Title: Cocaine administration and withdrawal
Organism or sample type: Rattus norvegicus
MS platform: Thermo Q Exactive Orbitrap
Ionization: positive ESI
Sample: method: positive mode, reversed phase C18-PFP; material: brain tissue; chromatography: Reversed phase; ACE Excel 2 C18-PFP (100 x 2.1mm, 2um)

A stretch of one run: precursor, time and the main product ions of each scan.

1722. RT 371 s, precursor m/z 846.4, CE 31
829.6 617
811.6 131
601.5 546
575.6 479
574.9 35
573.5 938
549.5 999
547.5 378

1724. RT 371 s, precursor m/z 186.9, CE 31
170.1 113
169.0 999
168.2 321
159.0 101
155.0 661
153.9 141
151.1 143
143.0 137
141.0 100
123.2 208

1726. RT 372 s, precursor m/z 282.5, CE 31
266.1 171
265.1 999
264.3 470
253.0 170
251.0 894
250.0 614
247.2 175
239.1 370
237.0 430
222.9 381

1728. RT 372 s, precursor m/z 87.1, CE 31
69.2 526
57.1 75
55.1 999

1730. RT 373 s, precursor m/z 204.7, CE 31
187.1 362
186.2 317
179.0 232
177.1 55
173.0 58
172.0 121
170.1 55
161.0 999
160.0 82
159.0 86

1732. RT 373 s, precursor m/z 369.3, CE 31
287.3 554
259.2 568
257.3 619
243.3 999
233.2 619
203.2 587
189.2 571
161.2 858
147.2 539
135.1 569

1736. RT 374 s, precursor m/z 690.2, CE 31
672.4 129
671.4 330
670.8 35
657.8 59
657.1 48
653.5 34
646.8 53
643.2 34
549.5 232
548.5 999

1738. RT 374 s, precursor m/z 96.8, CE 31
79.2 239
69.1 999
68.3 109
55.1 565

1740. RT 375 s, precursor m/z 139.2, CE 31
139.1 123
125.0 111
121.1 999
107.0 654

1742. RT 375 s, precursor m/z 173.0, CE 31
141.0 999
140.1 87

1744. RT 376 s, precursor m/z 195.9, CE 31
163.9 999

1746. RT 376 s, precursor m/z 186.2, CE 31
169.0 879
168.1 378
167.0 956
157.1 163
154.0 368
141.0 144
140.1 166
139.2 214
126.2 186
110.1 999
